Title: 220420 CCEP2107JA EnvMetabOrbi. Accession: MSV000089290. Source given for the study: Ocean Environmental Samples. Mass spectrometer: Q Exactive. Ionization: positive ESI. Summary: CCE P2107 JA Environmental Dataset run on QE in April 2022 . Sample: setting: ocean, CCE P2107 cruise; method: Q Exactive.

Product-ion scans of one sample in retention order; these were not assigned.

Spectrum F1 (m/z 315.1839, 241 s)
peak_list <- data.frame(mz = c(100.076, 119.086, 219.101, 261.196, 279.207, 280.123, 297.176, 298.131, 298.166, 315.182),
  intensity = c(12, 7, 6, 7, 12, 8, 10, 12, 7, 100))

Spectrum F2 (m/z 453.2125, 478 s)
peak_list <- data.frame(mz = c(161.096, 175.112, 255.102, 269.117, 311.129, 329.139, 343.155, 361.166, 403.176, 421.186),
  intensity = c(76, 68, 69, 72, 88, 76, 69, 99, 71, 100))

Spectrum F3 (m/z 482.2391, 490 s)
peak_list <- data.frame(mz = c(109.065, 131.086, 149.097, 191.107, 369.170, 387.182, 415.174, 433.190, 447.196, 482.236),
  intensity = c(68, 80, 71, 61, 68, 82, 75, 100, 93, 72))

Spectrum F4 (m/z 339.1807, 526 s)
peak_list <- data.frame(mz = c(133.101, 147.117, 169.050, 175.112, 187.112, 201.128, 229.123, 261.148, 290.112, 339.177),
  intensity = c(45, 37, 33, 32, 32, 31, 42, 35, 38, 100))

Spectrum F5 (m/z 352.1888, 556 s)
peak_list <- data.frame(mz = c(84.081, 131.086, 133.101, 145.101, 193.122, 257.154, 303.123, 303.160, 317.175, 335.186),
  intensity = c(51, 51, 61, 60, 69, 51, 56, 75, 78, 100))

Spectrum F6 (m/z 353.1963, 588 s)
peak_list <- data.frame(mz = c(119.086, 131.086, 133.101, 145.101, 147.117, 149.096, 219.138, 243.138, 321.227, 335.242),
  intensity = c(67, 79, 78, 91, 69, 74, 78, 68, 67, 100))
